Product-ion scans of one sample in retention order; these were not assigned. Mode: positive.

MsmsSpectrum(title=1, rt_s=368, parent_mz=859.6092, mass=[200.096, 225.035, 237.069, 286.135, 293.055, 337.110, 371.181, 395.936, 518.360, 531.201, 585.045, 629.374, 727.442, 728.752, 730.424, 773.372, 774.518, 791.545, 811.731, 829.751, 841.330, 856.468], intensity=[981, 999, 781, 763, 890, 727, 727, 709, 763, 745, 909, 709, 781, 799, 709, 709, 727, 745, 817, 781, 763, 963])

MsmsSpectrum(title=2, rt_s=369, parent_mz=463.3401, mass=[171.059, 178.110, 186.092, 199.098, 203.062, 211.134, 272.987, 281.238, 295.168, 304.131, 332.167, 337.158, 385.079, 403.071, 415.192, 424.187, 425.819, 434.191, 435.199, 440.155, 445.988, 461.279], intensity=[473, 526, 999, 463, 463, 452, 484, 578, 557, 452, 547, 557, 463, 463, 505, 452, 452, 484, 547, 547, 494, 904])

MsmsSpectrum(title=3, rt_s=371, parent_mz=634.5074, mass=[141.048, 165.092, 172.107, 178.092, 213.125, 232.074, 243.115, 244.856, 247.208, 259.123, 291.233, 302.139, 313.275, 385.177, 398.160, 446.282, 553.312, 601.148, 617.425, 618.424, 619.432, 631.310], intensity=[322, 301, 335, 349, 315, 294, 322, 383, 486, 301, 328, 328, 349, 322, 322, 335, 308, 349, 999, 404, 301, 376])

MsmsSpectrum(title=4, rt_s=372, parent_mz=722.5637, mass=[107.082, 131.071, 162.018, 181.041, 197.101, 199.095, 209.107, 247.204, 291.046, 292.251, 419.246, 525.402, 629.184, 641.344, 650.805, 689.214, 690.767, 702.795, 704.405, 705.340, 706.506, 719.497], intensity=[494, 527, 537, 612, 494, 473, 483, 591, 591, 645, 537, 451, 473, 753, 494, 559, 451, 473, 483, 462, 483, 999])

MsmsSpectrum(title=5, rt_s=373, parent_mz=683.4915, mass=[243.120, 435.221, 557.289, 597.322, 598.323, 680.481, 681.391], intensity=[403, 489, 403, 999, 377, 662, 372])

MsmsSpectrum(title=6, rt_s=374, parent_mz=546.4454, mass=[111.047, 114.108, 128.064, 148.108, 181.051, 199.084, 221.044, 242.926, 247.206, 254.153, 265.151, 283.120, 314.836, 317.245, 376.359, 395.722, 403.226, 453.890, 501.333, 509.322, 529.376, 535.333], intensity=[190, 190, 178, 198, 210, 194, 186, 227, 244, 186, 210, 178, 235, 182, 190, 206, 256, 206, 202, 206, 999, 186])

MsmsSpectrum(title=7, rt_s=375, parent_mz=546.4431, mass=[106.086, 133.089, 149.020, 177.113, 200.169, 244.135, 255.141, 266.170, 269.958, 271.150, 315.186, 321.209, 372.287, 434.142, 460.289, 481.476, 491.751, 503.291, 526.772, 529.374, 536.356, 544.378], intensity=[399, 495, 351, 384, 368, 360, 368, 440, 360, 368, 391, 368, 440, 423, 384, 471, 503, 415, 391, 999, 551, 607])

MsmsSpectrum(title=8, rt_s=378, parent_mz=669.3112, mass=[495.233, 505.215, 511.229, 512.243, 523.235, 533.218, 534.219, 537.250, 538.253, 539.225, 540.234, 553.244, 554.251, 555.252, 565.242, 566.245, 567.223, 568.225, 582.247, 583.250, 584.253, 654.234], intensity=[93, 62, 83, 59, 60, 167, 76, 61, 72, 261, 60, 487, 402, 142, 180, 67, 551, 235, 999, 384, 92, 77])

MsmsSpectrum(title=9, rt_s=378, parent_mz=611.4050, mass=[163.155, 173.119, 200.947, 239.127, 303.161, 338.142, 349.175, 357.155, 371.208, 380.459, 403.971, 441.278, 446.670, 472.207, 481.882, 496.653, 535.191, 559.325, 569.352, 594.372, 605.724, 609.322], intensity=[650, 650, 635, 682, 603, 841, 714, 666, 619, 714, 793, 872, 793, 714, 666, 666, 698, 635, 666, 666, 619, 999])

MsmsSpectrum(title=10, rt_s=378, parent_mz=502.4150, mass=[155.066, 177.087, 177.113, 185.117, 192.102, 203.179, 247.201, 247.310, 291.236, 335.258, 359.202, 360.235, 369.210, 382.025, 397.167, 415.177, 456.210, 485.348, 486.349, 487.362, 499.356, 500.345], intensity=[166, 141, 158, 138, 133, 141, 136, 147, 335, 138, 404, 152, 174, 141, 324, 141, 210, 999, 318, 141, 158, 158])

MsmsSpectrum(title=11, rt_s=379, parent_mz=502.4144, mass=[105.070, 113.095, 165.095, 177.114, 228.078, 245.916, 249.216, 253.143, 291.234, 321.149, 359.204, 361.220, 379.162, 397.168, 425.968, 433.190, 480.302, 485.347, 485.440, 486.353, 486.866, 499.290], intensity=[130, 133, 128, 228, 130, 128, 133, 204, 128, 130, 361, 128, 160, 128, 138, 326, 138, 999, 152, 497, 136, 155])

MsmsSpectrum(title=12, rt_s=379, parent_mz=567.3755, mass=[143.069, 147.120, 163.028, 190.069, 200.102, 227.157, 228.145, 273.086, 276.156, 350.895, 474.199, 475.248, 485.361, 494.084, 499.433, 499.833, 509.264, 521.265, 523.291, 544.340, 565.242, 565.408], intensity=[253, 304, 293, 281, 304, 235, 241, 276, 287, 241, 235, 310, 270, 235, 276, 253, 264, 241, 367, 241, 999, 258])

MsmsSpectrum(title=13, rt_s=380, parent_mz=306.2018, mass=[63.930, 109.099, 146.048, 153.067, 161.065, 173.095, 174.073, 189.039, 190.045, 207.052, 211.141, 212.081, 215.056, 229.074, 233.064, 242.955, 253.805, 259.093, 267.134, 277.988, 284.160, 304.305], intensity=[348, 256, 309, 355, 999, 322, 388, 256, 276, 256, 302, 302, 263, 328, 328, 296, 256, 447, 315, 401, 309, 283])

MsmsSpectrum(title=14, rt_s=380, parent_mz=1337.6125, mass=[158.968, 186.091, 507.205, 582.244, 583.240, 609.222, 635.561, 667.240, 668.132, 668.239, 668.696, 669.137, 669.253, 670.256, 671.259, 672.259, 691.237, 779.407, 787.310, 821.298, 890.187, 911.292], intensity=[18, 13, 15, 40, 48, 24, 17, 19, 18, 15, 17, 21, 999, 477, 124, 26, 22, 14, 13, 16, 13, 18])

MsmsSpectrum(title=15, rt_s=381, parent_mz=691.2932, mass=[118.088, 197.006, 248.225, 325.166, 463.068, 464.980, 483.215, 492.206, 544.205, 551.093, 553.257, 560.225, 565.242, 569.220, 572.192, 583.251, 587.228, 588.232, 595.193, 602.199, 669.253, 687.817], intensity=[370, 341, 577, 348, 355, 429, 400, 355, 429, 363, 600, 378, 444, 563, 437, 807, 999, 526, 385, 407, 540, 378])

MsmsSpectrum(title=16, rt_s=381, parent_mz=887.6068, mass=[103.048, 181.119, 191.083, 284.250, 365.282, 391.007, 419.273, 427.250, 433.293, 477.215, 541.350, 549.030, 601.896, 642.790, 650.380, 710.191, 752.445, 764.375, 832.358, 869.177, 871.507, 878.447], intensity=[727, 672, 745, 800, 709, 800, 781, 745, 727, 781, 999, 709, 836, 817, 709, 690, 781, 690, 672, 709, 672, 908])

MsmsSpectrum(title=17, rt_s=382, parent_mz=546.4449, mass=[121.064, 127.149, 133.089, 165.089, 171.059, 177.112, 199.090, 221.139, 247.206, 265.163, 291.233, 292.239, 335.258, 342.102, 403.236, 404.231, 423.311, 425.214, 529.372, 530.373, 531.378, 544.328], intensity=[91, 116, 166, 151, 124, 184, 88, 135, 201, 111, 173, 127, 94, 91, 256, 99, 110, 184, 999, 313, 158, 92])

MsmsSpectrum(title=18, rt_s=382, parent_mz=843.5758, mass=[104.107, 156.019, 233.070, 303.092, 321.224, 322.252, 345.149, 350.228, 453.289, 455.066, 457.250, 472.809, 506.251, 567.250, 605.240, 666.725, 754.089, 791.889, 816.162, 826.462, 839.538, 841.524], intensity=[724, 724, 758, 878, 775, 741, 844, 741, 724, 844, 758, 810, 775, 741, 724, 792, 724, 758, 775, 689, 741, 999])

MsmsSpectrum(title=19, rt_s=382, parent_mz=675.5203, mass=[197.129, 200.119, 238.208, 247.205, 316.827, 317.082, 325.148, 340.202, 341.135, 353.113, 355.232, 364.290, 483.255, 509.907, 536.264, 575.966, 579.280, 622.019, 623.787, 672.265, 672.400, 673.273], intensity=[698, 777, 809, 825, 888, 857, 714, 714, 936, 761, 793, 730, 698, 809, 809, 698, 872, 714, 698, 999, 761, 904])

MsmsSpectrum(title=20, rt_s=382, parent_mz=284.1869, mass=[123.113, 152.050, 154.997, 159.139, 160.056, 174.081, 176.074, 189.040, 197.026, 201.001, 207.058, 218.893, 222.229, 233.072, 257.952, 264.099, 266.221, 268.228, 268.294, 277.099, 282.208, 282.272], intensity=[494, 422, 391, 453, 463, 525, 535, 402, 412, 412, 978, 422, 535, 422, 639, 525, 463, 381, 391, 999, 391, 432])

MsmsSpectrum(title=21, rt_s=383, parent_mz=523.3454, mass=[45.007, 152.060, 154.057, 164.924, 193.196, 204.022, 215.994, 251.079, 284.164, 321.056, 332.211, 358.126, 381.263, 391.219, 394.857, 409.216, 481.135, 498.482, 507.505, 509.134, 521.156, 521.291], intensity=[463, 566, 432, 422, 577, 525, 536, 546, 999, 463, 546, 546, 474, 628, 504, 546, 525, 474, 948, 494, 587, 587])

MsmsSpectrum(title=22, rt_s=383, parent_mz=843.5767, mass=[169.139, 220.935, 287.112, 291.186, 311.193, 331.193, 342.223, 362.235, 365.229, 404.243, 445.271, 463.672, 626.583, 696.848, 703.868, 709.243, 712.122, 810.475, 837.009, 840.571, 841.520, 841.577], intensity=[315, 322, 328, 322, 363, 370, 301, 356, 294, 349, 349, 322, 322, 301, 322, 335, 328, 376, 342, 356, 999, 308])

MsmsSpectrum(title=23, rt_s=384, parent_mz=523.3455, mass=[130.999, 145.018, 206.997, 224.141, 231.999, 233.073, 263.181, 313.288, 322.262, 349.264, 353.229, 405.669, 452.349, 461.153, 479.269, 489.491, 497.704, 498.490, 503.742, 520.257, 520.371, 521.162], intensity=[629, 567, 641, 678, 555, 567, 530, 629, 752, 518, 567, 530, 641, 518, 999, 740, 691, 518, 678, 592, 555, 542])

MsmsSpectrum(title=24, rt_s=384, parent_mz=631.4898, mass=[121.067, 141.133, 185.039, 221.160, 234.150, 235.095, 253.139, 269.099, 327.294, 331.171, 362.947, 376.240, 386.182, 424.917, 441.215, 489.196, 492.886, 590.155, 609.281, 617.418, 629.418, 629.936], intensity=[460, 699, 479, 530, 479, 490, 479, 440, 550, 660, 450, 470, 460, 440, 569, 430, 460, 540, 479, 440, 999, 460])

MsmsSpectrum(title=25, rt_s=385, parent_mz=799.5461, mass=[226.947, 228.160, 230.121, 256.185, 345.178, 390.287, 489.306, 491.196, 493.593, 494.328, 567.277, 569.138, 618.174, 621.451, 631.569, 635.247, 675.897, 731.475, 772.799, 794.198, 796.482, 796.525], intensity=[641, 626, 641, 686, 716, 656, 850, 641, 671, 656, 835, 716, 656, 686, 999, 746, 641, 641, 746, 760, 641, 626])

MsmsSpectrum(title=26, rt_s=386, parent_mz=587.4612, mass=[121.064, 129.057, 133.086, 147.043, 151.078, 173.129, 200.023, 309.286, 364.652, 375.257, 376.252, 453.175, 454.175, 489.240, 514.717, 517.375, 563.480, 567.184, 573.319, 573.400, 577.802, 585.399], intensity=[431, 509, 431, 500, 431, 451, 500, 490, 451, 519, 441, 843, 597, 431, 441, 509, 431, 441, 431, 999, 480, 597])

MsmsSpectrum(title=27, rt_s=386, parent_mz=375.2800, mass=[166.086, 189.039, 195.120, 215.109, 228.068, 229.192, 233.976, 244.073, 256.061, 257.061, 258.080, 274.964, 277.179, 281.259, 286.092, 332.107, 335.186, 341.116, 371.202, 372.771, 373.142, 373.240], intensity=[836, 781, 709, 799, 999, 709, 690, 890, 799, 709, 872, 854, 817, 872, 709, 690, 890, 690, 854, 872, 999, 836])

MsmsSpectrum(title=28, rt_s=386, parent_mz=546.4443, mass=[119.089, 147.080, 158.928, 199.090, 215.093, 221.195, 247.204, 253.145, 310.091, 343.111, 359.213, 379.155, 403.230, 455.558, 491.231, 492.229, 493.687, 507.148, 529.376, 530.376, 543.386, 544.388], intensity=[52, 50, 48, 54, 48, 47, 80, 53, 49, 47, 64, 48, 62, 51, 90, 54, 51, 52, 150, 167, 999, 556])

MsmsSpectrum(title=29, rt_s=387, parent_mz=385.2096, mass=[151.110, 193.047, 199.045, 240.125, 241.060, 252.248, 275.195, 281.129, 310.105, 316.353, 326.125, 341.217, 343.133, 343.203, 345.208, 349.231, 357.069, 370.316, 372.176, 375.704, 380.114, 383.181], intensity=[525, 500, 794, 577, 512, 500, 564, 551, 564, 512, 628, 564, 525, 512, 577, 564, 564, 577, 602, 564, 666, 999])

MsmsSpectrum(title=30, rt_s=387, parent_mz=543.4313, mass=[177.116, 181.127, 243.088, 251.076, 253.143, 315.190, 323.253, 333.246, 405.958, 433.480, 433.720, 442.500, 451.499, 459.188, 480.477, 484.314, 498.499, 498.984, 510.008, 529.372, 530.366, 541.322], intensity=[502, 324, 241, 241, 267, 230, 267, 246, 235, 235, 277, 256, 256, 251, 319, 324, 282, 288, 256, 999, 434, 371])

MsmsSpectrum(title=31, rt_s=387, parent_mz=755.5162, mass=[130.060, 210.130, 212.134, 228.106, 229.077, 243.119, 255.160, 299.107, 401.265, 433.206, 480.368, 519.319, 536.725, 547.218, 553.239, 651.045, 655.348, 659.005, 671.095, 695.431, 752.431, 752.512], intensity=[671, 895, 641, 731, 835, 701, 597, 626, 612, 731, 716, 641, 612, 775, 656, 850, 686, 656, 686, 686, 731, 999])

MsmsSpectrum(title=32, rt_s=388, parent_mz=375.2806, mass=[119.011, 139.070, 147.076, 216.928, 236.914, 240.057, 249.132, 250.960, 255.078, 255.246, 282.907, 284.267, 289.126, 291.085, 304.215, 343.668, 348.098, 362.735, 372.306, 372.715, 373.161, 373.228], intensity=[544, 584, 544, 493, 544, 493, 506, 506, 622, 700, 532, 571, 558, 713, 571, 675, 506, 700, 635, 999, 622, 584])

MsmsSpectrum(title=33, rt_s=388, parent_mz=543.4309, mass=[127.147, 133.089, 167.119, 170.121, 171.085, 177.109, 177.129, 291.237, 292.182, 311.130, 335.258, 349.205, 368.152, 403.229, 445.254, 475.422, 498.494, 498.989, 507.494, 529.368, 540.292, 541.356], intensity=[289, 410, 256, 212, 251, 328, 236, 217, 232, 232, 314, 227, 265, 454, 217, 261, 261, 222, 261, 999, 294, 362])

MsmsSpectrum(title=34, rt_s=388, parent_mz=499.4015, mass=[207.049, 225.131, 230.154, 247.211, 274.183, 282.188, 287.993, 291.227, 359.206, 364.986, 385.177, 397.172, 415.181, 420.187, 433.198, 434.205, 438.195, 451.199, 456.212, 485.347, 486.353, 496.831], intensity=[259, 234, 234, 259, 338, 259, 254, 318, 840, 283, 273, 711, 885, 333, 512, 283, 661, 517, 418, 999, 293, 318])

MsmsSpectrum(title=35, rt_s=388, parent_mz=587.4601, mass=[135.119, 149.108, 247.229, 261.126, 285.234, 311.140, 317.160, 317.250, 335.261, 349.209, 365.667, 368.901, 379.296, 385.181, 447.258, 481.232, 539.268, 545.130, 555.863, 559.882, 573.395, 585.403], intensity=[274, 323, 274, 299, 305, 286, 286, 274, 323, 274, 317, 286, 323, 573, 372, 280, 292, 305, 323, 329, 999, 786])

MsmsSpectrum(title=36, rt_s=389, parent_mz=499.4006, mass=[133.986, 177.111, 199.129, 222.969, 247.202, 248.201, 351.078, 359.209, 360.213, 379.166, 397.165, 415.134, 415.183, 433.186, 445.262, 451.211, 455.309, 456.201, 456.322, 458.357, 471.322, 485.344], intensity=[322, 342, 486, 342, 322, 348, 316, 598, 421, 671, 611, 355, 355, 697, 368, 375, 592, 329, 559, 342, 335, 999])

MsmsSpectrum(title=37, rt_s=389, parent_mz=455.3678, mass=[125.887, 136.053, 183.071, 227.139, 263.030, 284.193, 293.919, 305.243, 315.180, 315.218, 316.187, 321.234, 341.208, 364.173, 369.229, 379.160, 385.177, 386.177, 395.183, 410.835, 441.322, 442.320], intensity=[329, 277, 341, 290, 271, 284, 303, 271, 683, 303, 818, 277, 271, 284, 296, 470, 335, 296, 277, 303, 999, 290])

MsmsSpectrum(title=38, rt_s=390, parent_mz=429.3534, mass=[150.848, 157.097, 199.140, 209.064, 227.946, 233.070, 237.956, 274.928, 293.222, 306.862, 325.198, 331.171, 348.142, 349.104, 373.128, 385.180, 393.306, 397.741, 401.125, 406.672, 408.355, 421.177], intensity=[698, 729, 793, 698, 714, 777, 777, 698, 935, 761, 825, 745, 761, 714, 777, 999, 745, 714, 761, 951, 729, 761])

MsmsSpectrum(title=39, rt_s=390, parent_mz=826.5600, mass=[167.116, 226.947, 401.230, 448.235, 462.880, 507.411, 536.352, 539.153, 559.246, 581.278, 590.401, 704.375, 705.403, 707.437, 708.450, 755.445, 764.485, 782.359, 782.472, 809.360, 809.499, 810.521], intensity=[487, 469, 426, 660, 513, 443, 417, 426, 487, 461, 469, 556, 695, 999, 452, 834, 539, 487, 687, 452, 530, 417])

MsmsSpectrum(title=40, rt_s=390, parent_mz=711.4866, mass=[175.072, 199.095, 234.994, 257.138, 270.132, 340.121, 346.246, 353.203, 375.207, 385.173, 389.176, 441.257, 461.237, 522.443, 555.781, 588.604, 640.411, 673.344, 707.442, 707.490, 709.441, 709.495], intensity=[554, 521, 489, 489, 467, 510, 467, 510, 597, 673, 478, 489, 500, 489, 586, 565, 510, 543, 597, 999, 673, 641])

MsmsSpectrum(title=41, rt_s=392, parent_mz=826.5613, mass=[101.094, 195.120, 221.181, 281.159, 297.209, 401.236, 448.235, 449.250, 505.065, 530.969, 579.343, 594.193, 663.395, 704.384, 707.430, 708.436, 764.479, 765.479, 782.441, 783.457, 808.497, 809.479], intensity=[243, 254, 287, 248, 337, 259, 259, 320, 270, 248, 419, 248, 265, 419, 999, 535, 381, 602, 580, 254, 381, 524])

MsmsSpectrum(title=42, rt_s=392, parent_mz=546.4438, mass=[121.062, 130.065, 133.087, 147.086, 160.104, 186.085, 199.094, 221.136, 243.880, 247.205, 275.090, 291.237, 392.910, 403.238, 412.378, 509.260, 529.306, 529.368, 530.377, 531.740, 543.387, 544.389], intensity=[206, 201, 231, 231, 248, 193, 206, 365, 201, 306, 197, 197, 222, 458, 214, 197, 201, 999, 273, 218, 970, 621])

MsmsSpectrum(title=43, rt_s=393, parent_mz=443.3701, mass=[133.085, 147.080, 159.114, 165.088, 166.091, 177.113, 204.976, 209.114, 221.148, 247.206, 288.929, 292.243, 293.074, 298.003, 315.179, 317.111, 399.230, 400.137, 440.344, 441.255, 441.316, 441.379], intensity=[253, 202, 193, 317, 219, 227, 219, 356, 210, 270, 210, 219, 266, 232, 999, 193, 240, 202, 244, 360, 257, 206])

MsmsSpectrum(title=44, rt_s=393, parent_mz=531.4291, mass=[133.087, 165.092, 177.110, 178.127, 193.128, 219.146, 266.907, 303.230, 305.181, 311.221, 345.141, 401.268, 427.193, 443.220, 447.183, 461.160, 487.182, 491.240, 501.325, 507.178, 528.290, 529.367], intensity=[289, 289, 460, 486, 329, 348, 322, 283, 302, 335, 289, 335, 296, 289, 348, 289, 302, 881, 309, 296, 315, 999])

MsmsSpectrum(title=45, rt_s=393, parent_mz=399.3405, mass=[105.076, 109.025, 178.028, 239.059, 271.155, 272.162, 277.183, 285.298, 302.365, 306.705, 320.233, 337.678, 338.340, 348.090, 351.175, 361.285, 365.244, 367.209, 372.671, 396.484, 397.253, 397.455], intensity=[509, 527, 453, 490, 999, 481, 509, 435, 407, 536, 407, 398, 426, 620, 398, 731, 453, 490, 536, 453, 814, 509])

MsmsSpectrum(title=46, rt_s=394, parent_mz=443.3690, mass=[121.064, 133.085, 147.079, 164.176, 165.090, 166.087, 210.118, 217.122, 227.128, 250.169, 271.152, 273.129, 303.147, 305.122, 315.176, 316.177, 344.181, 385.186, 392.689, 433.240, 441.263, 441.315], intensity=[263, 555, 168, 158, 191, 151, 263, 145, 325, 174, 210, 187, 168, 174, 999, 283, 178, 161, 168, 151, 441, 230])

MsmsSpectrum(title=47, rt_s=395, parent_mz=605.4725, mass=[136.060, 182.153, 277.136, 278.181, 288.916, 321.253, 323.267, 357.923, 359.061, 363.262, 377.411, 393.297, 402.270, 422.104, 475.240, 541.892, 568.152, 574.311, 602.359, 602.483, 603.182, 603.376], intensity=[432, 360, 432, 387, 333, 369, 396, 423, 351, 432, 342, 333, 396, 360, 378, 414, 405, 405, 423, 459, 405, 999])

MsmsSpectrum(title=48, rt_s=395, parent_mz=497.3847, mass=[45.987, 114.058, 118.068, 147.026, 178.028, 213.164, 238.860, 292.135, 295.224, 298.059, 359.208, 372.925, 379.060, 379.170, 385.168, 390.185, 435.733, 466.230, 467.709, 494.567, 495.187, 495.327], intensity=[519, 560, 693, 546, 519, 679, 826, 986, 533, 653, 519, 546, 786, 599, 999, 599, 546, 653, 519, 852, 573, 639])

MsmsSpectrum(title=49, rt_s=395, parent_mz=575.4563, mass=[133.086, 155.056, 177.114, 272.876, 273.192, 273.817, 297.132, 335.262, 341.242, 342.191, 403.288, 415.203, 479.479, 496.082, 507.336, 511.972, 515.069, 545.976, 559.398, 572.295, 573.395, 573.824], intensity=[398, 462, 999, 416, 379, 435, 398, 398, 370, 536, 416, 444, 573, 379, 592, 444, 398, 462, 444, 388, 629, 379])

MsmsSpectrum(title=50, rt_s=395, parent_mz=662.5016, mass=[133.064, 165.086, 195.067, 209.131, 226.168, 230.033, 233.195, 234.191, 257.962, 277.153, 277.212, 286.146, 291.240, 292.152, 323.239, 354.183, 399.191, 482.400, 549.245, 626.653, 646.428, 659.409], intensity=[521, 895, 583, 531, 552, 573, 666, 979, 562, 542, 999, 573, 562, 531, 521, 604, 552, 593, 552, 614, 791, 562])

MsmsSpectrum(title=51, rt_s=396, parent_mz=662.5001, mass=[141.060, 165.096, 185.082, 209.113, 217.169, 224.952, 233.188, 241.110, 242.202, 259.204, 262.153, 277.216, 301.208, 306.107, 326.877, 379.165, 559.647, 596.392, 630.785, 637.831, 646.413, 660.330], intensity=[653, 999, 666, 576, 691, 615, 742, 653, 742, 717, 640, 858, 653, 717, 589, 589, 589, 615, 678, 589, 742, 602])

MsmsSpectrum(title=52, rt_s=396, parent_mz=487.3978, mass=[118.911, 119.083, 121.062, 147.082, 162.092, 165.034, 175.115, 179.124, 255.113, 278.158, 281.206, 292.247, 313.271, 359.204, 368.309, 383.161, 421.161, 424.192, 449.177, 461.918, 475.344, 485.336], intensity=[345, 367, 494, 281, 304, 281, 367, 299, 299, 339, 264, 327, 264, 999, 258, 253, 258, 322, 253, 310, 281, 856])

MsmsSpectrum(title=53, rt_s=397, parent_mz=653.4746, mass=[155.066, 227.956, 243.123, 317.118, 323.160, 328.689, 339.296, 340.331, 347.174, 382.275, 385.188, 387.169, 405.185, 521.175, 522.234, 568.277, 579.114, 582.240, 586.348, 651.406, 651.463, 651.813], intensity=[466, 385, 355, 355, 429, 444, 429, 333, 407, 377, 525, 348, 400, 348, 385, 895, 362, 422, 422, 999, 548, 444])

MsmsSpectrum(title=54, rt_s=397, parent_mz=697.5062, mass=[97.030, 112.926, 217.122, 226.952, 288.928, 290.162, 301.224, 339.263, 343.101, 381.186, 453.306, 463.253, 491.228, 510.775, 544.141, 559.040, 562.154, 657.403, 694.173, 695.191, 695.317, 695.416], intensity=[582, 592, 475, 446, 504, 592, 436, 427, 456, 417, 495, 417, 417, 533, 427, 427, 572, 572, 475, 504, 456, 999])

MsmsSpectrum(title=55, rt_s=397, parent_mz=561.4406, mass=[134.096, 175.117, 200.108, 245.087, 272.150, 273.146, 288.926, 332.277, 334.348, 337.101, 372.871, 383.205, 410.433, 424.903, 441.467, 445.822, 450.210, 500.003, 533.214, 544.150, 558.371, 559.336], intensity=[394, 358, 413, 440, 422, 367, 999, 376, 394, 330, 394, 458, 367, 348, 422, 358, 358, 504, 358, 367, 440, 403])

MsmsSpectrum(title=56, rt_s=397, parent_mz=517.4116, mass=[142.938, 146.178, 183.103, 278.208, 325.170, 341.227, 343.148, 371.167, 387.122, 393.171, 418.193, 420.275, 424.471, 449.168, 455.317, 455.894, 460.725, 484.067, 497.385, 514.320, 515.132, 515.317], intensity=[367, 406, 351, 336, 343, 414, 367, 320, 390, 359, 328, 328, 382, 328, 336, 328, 421, 351, 336, 328, 374, 999])

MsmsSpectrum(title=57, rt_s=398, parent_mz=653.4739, mass=[107.086, 145.102, 211.124, 218.987, 250.154, 297.125, 305.087, 314.286, 323.038, 341.098, 385.179, 408.126, 483.370, 542.824, 553.247, 569.261, 569.847, 577.286, 581.236, 596.972, 626.156, 651.375], intensity=[521, 619, 532, 489, 554, 532, 489, 543, 500, 554, 489, 641, 695, 619, 999, 782, 521, 489, 630, 630, 554, 706])

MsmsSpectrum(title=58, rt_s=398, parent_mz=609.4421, mass=[223.989, 231.173, 255.234, 270.312, 290.963, 292.217, 306.302, 346.185, 383.193, 457.217, 478.734, 496.867, 523.144, 551.864, 566.261, 569.752, 577.817, 584.253, 595.325, 603.847, 606.392, 606.431], intensity=[591, 591, 548, 633, 718, 661, 773, 577, 633, 675, 661, 563, 633, 718, 647, 703, 773, 577, 689, 718, 731, 999])

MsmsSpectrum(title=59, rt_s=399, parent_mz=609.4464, mass=[228.133, 239.934, 241.128, 300.293, 321.128, 330.256, 347.163, 351.216, 375.165, 382.282, 398.102, 435.230, 475.726, 494.346, 519.192, 558.635, 576.359, 596.836, 605.246, 606.420, 607.386, 607.402], intensity=[511, 523, 630, 571, 523, 476, 618, 559, 487, 464, 559, 749, 476, 476, 666, 618, 476, 500, 535, 892, 999, 571])

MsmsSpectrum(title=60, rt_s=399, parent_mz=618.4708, mass=[121.097, 147.084, 177.113, 219.124, 233.187, 234.198, 235.199, 277.209, 291.236, 297.169, 315.183, 334.013, 379.226, 404.256, 413.138, 452.371, 489.157, 505.227, 555.479, 573.439, 578.218, 601.395], intensity=[457, 436, 531, 478, 712, 563, 500, 574, 446, 531, 467, 457, 574, 457, 616, 680, 478, 446, 478, 553, 457, 999])

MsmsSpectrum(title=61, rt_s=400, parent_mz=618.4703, mass=[121.063, 131.071, 177.126, 200.052, 203.196, 233.190, 272.124, 291.106, 294.173, 329.162, 335.273, 340.144, 361.258, 373.181, 404.320, 454.311, 459.447, 498.203, 511.245, 563.353, 601.394, 609.906], intensity=[683, 736, 736, 841, 710, 801, 723, 657, 670, 644, 710, 631, 736, 815, 644, 631, 657, 710, 986, 999, 697, 631])

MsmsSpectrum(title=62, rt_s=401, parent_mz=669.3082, mass=[154.082, 183.104, 270.322, 271.306, 281.126, 309.287, 417.234, 464.243, 511.239, 539.225, 551.227, 552.232, 553.235, 555.251, 565.217, 567.215, 580.235, 581.235, 582.249, 583.302, 639.230, 667.400], intensity=[107, 102, 102, 103, 115, 109, 129, 123, 127, 141, 117, 161, 314, 119, 107, 265, 215, 179, 275, 111, 109, 999])

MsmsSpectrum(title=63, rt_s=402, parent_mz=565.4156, mass=[130.067, 156.075, 171.044, 183.036, 199.093, 201.111, 214.118, 244.123, 245.038, 259.113, 325.289, 348.868, 355.721, 364.675, 425.208, 452.257, 453.345, 467.279, 530.466, 534.369, 561.848, 562.399], intensity=[682, 856, 920, 777, 713, 666, 793, 793, 618, 666, 618, 713, 745, 745, 967, 682, 935, 666, 713, 634, 999, 983])

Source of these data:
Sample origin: Cyanobacteria
Acquired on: maXis
Preparation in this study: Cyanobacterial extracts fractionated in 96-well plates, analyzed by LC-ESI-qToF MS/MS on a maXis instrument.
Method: LC-ESI-qToF MS/MS, maXis
Title: Cyanobacteria
